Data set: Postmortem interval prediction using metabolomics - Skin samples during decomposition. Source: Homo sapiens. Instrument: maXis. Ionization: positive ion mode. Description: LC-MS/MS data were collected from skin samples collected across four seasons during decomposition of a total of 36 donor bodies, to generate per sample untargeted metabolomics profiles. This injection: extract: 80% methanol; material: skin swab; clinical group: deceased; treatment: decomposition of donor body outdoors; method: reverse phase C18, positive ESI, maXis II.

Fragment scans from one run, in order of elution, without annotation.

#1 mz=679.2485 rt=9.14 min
strong (>30%): 337.101 365.134 366.138
medium (5-30%): 283.259 366.087 476.300
weak (<5%): 243.092 338.103 662.497

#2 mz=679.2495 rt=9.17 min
strong (>30%): 337.110 365.133
medium (5-30%): 334.204 338.112 365.065 366.116
weak (<5%): 95.085 265.146 367.149 393.208

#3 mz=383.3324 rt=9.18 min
strong (>30%): 383.330
medium (5-30%): 107.090 111.121 121.058 131.089 137.138 139.090 161.090 177.125 219.220 233.223 247.224 247.250 248.193 270.048 325.246 325.288 349.269 363.395 381.218 381.273 381.319

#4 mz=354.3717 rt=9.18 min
strong (>30%): 88.062 270.279 285.146 312.340 351.897 352.344
medium (5-30%): 198.002 346.778

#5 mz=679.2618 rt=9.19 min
strong (>30%): 337.105 365.134
medium (5-30%): 283.262 338.075 338.112 366.100 366.138 367.147 676.569
weak (<5%): 85.103 191.158 340.057 676.609 677.445 677.538 677.619

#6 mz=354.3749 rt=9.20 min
strong (>30%): 135.111 149.065 155.071 222.061 310.247

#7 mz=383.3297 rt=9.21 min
strong (>30%): 111.119 383.331
medium (5-30%): 97.096 123.039 146.079 159.078 161.128 173.117 187.152 217.144 261.015 283.232 287.257 302.314 327.285 327.294 362.800 364.292 365.319 381.115 381.206 381.341

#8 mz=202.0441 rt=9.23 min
strong (>30%): 87.018 132.941 139.111 183.128 187.143

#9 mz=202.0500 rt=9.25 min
strong (>30%): 202.050
medium (5-30%): 201.050 201.073 201.990
weak (<5%): 201.142

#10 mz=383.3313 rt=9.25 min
strong (>30%): 383.326
medium (5-30%): 101.097 135.108 179.113 190.133 241.199 254.213 282.009 325.283 365.213 381.120 381.236
weak (<5%): 153.065 301.251 338.322 341.055 363.229 381.313 381.328

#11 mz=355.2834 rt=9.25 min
strong (>30%): 355.280
medium (5-30%): 145.095 240.051 353.193

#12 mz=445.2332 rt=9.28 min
strong (>30%): 443.342
medium (5-30%): 123.117 125.118 167.041 185.150 224.146 231.116 234.076 245.229 259.145 297.238 323.273 389.129 409.261 426.375 428.389 443.280 443.420

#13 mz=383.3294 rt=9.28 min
strong (>30%): 383.326
medium (5-30%): 93.069 109.102 121.099 123.077 139.154 157.052 171.117 189.124 229.152 317.989 365.331 381.144 381.304

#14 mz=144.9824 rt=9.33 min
strong (>30%): 144.978
medium (5-30%): 103.953 121.955 121.969

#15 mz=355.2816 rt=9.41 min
strong (>30%): 355.279
medium (5-30%): 135.122 240.064 312.303 353.254
weak (<5%): 224.122 227.118

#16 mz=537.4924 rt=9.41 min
strong (>30%): 537.485
medium (5-30%): 97.099 125.137 151.105 158.991 163.152 170.127 175.149 181.164 200.146 207.178 245.201 246.220 263.144 263.224 277.139 280.253 281.250 282.269 299.254 517.427
weak (<5%): 262.258

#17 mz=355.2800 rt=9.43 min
strong (>30%): 355.275
medium (5-30%): 199.073 353.164

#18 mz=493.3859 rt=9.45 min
strong (>30%): 493.380
medium (5-30%): 165.091 235.192 269.126 381.255 382.186 382.242 491.317 491.403
weak (<5%): 223.111 231.128 261.281 322.266 337.764 454.224 456.452 473.370 489.822 490.435

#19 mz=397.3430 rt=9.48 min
strong (>30%): 395.366 397.342
medium (5-30%): 95.049 97.088 97.104 111.104 133.103 145.110 151.153 157.103 159.107 163.077 173.136 174.118 176.126 201.160 205.164 284.300 337.083 338.108 339.337 378.345

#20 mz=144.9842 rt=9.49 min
strong (>30%): 121.964
medium (5-30%): 103.957 104.960

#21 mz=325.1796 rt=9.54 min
strong (>30%): 155.014 211.069 262.888 309.227 323.203

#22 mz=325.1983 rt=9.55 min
strong (>30%): 325.201
medium (5-30%): 251.996 277.209
weak (<5%): 279.902

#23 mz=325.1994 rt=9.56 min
strong (>30%): 325.198
medium (5-30%): 124.087 262.900 281.911 323.267

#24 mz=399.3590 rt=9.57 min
strong (>30%): 97.073 109.062 119.041 177.129 397.353 399.353
medium (5-30%): 97.061 125.106 163.065 173.007 177.174 193.205 199.138 201.163 229.198 303.284 337.111 343.216 378.988 381.348 381.368 383.327

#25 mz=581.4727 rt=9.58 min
strong (>30%): 267.148 411.372 581.468
medium (5-30%): 111.083 189.155 207.168 214.161 261.078 269.250 281.229 281.253 282.264 338.093 351.253 395.356 413.447 522.337 561.435 563.504 578.457 579.336 579.475

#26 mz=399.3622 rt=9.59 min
strong (>30%): 399.367
medium (5-30%): 109.068 123.083 163.152 175.136 177.131 177.153 191.177 201.158 231.073 245.196 310.299 381.363 383.327 397.160 397.195 397.345
weak (<5%): 97.070 303.297

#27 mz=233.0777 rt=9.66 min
strong (>30%): 233.080
medium (5-30%): 209.030

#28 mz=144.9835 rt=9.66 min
strong (>30%): 131.961 144.980
medium (5-30%): 121.949 121.969

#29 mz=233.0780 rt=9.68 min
strong (>30%): 233.080
medium (5-30%): 171.780
weak (<5%): 105.042

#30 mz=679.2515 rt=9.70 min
strong (>30%): 337.101 365.134
medium (5-30%): 283.264 338.106 366.135
weak (<5%): 283.230

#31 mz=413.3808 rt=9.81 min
strong (>30%): 95.078 97.069 109.065 395.364 411.308 411.355
medium (5-30%): 83.051 109.101 177.169 187.150 205.180 207.199 232.189 256.214 257.231 271.162 317.281 340.290 359.265 396.389 397.266 411.172

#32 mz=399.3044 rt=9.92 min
strong (>30%): 399.310
medium (5-30%): 176.974 305.153 311.265 317.087 322.310 337.091 338.086 338.115 340.119

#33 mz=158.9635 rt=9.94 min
strong (>30%): 90.976

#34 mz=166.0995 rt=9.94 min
strong (>30%): 124.085 126.078 161.986

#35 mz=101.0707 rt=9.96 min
strong (>30%): 101.069
medium (5-30%): 101.052

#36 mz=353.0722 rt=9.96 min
strong (>30%): 230.139
medium (5-30%): 121.057 174.953 217.874 224.929 231.144 234.036 265.906 268.052 285.007 289.072 291.956 302.906 306.983 308.138 310.841 312.004 317.191 329.138 330.874 335.157 336.188

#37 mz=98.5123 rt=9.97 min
strong (>30%): 87.007 95.989 98.511
medium (5-30%): 84.945 87.637 88.506

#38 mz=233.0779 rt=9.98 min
strong (>30%): 233.076
medium (5-30%): 105.035 197.015 215.022
weak (<5%): 104.991 106.034 160.987 178.998 179.106 191.151 209.052 210.922 211.928 214.978 218.070 227.934

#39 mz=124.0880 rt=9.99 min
strong (>30%): 124.089
medium (5-30%): 81.938 84.959 89.938 105.944 113.967 114.966 115.962 116.961

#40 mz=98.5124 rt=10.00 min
strong (>30%): 87.004 98.513
medium (5-30%): 81.927
weak (<5%): 78.548
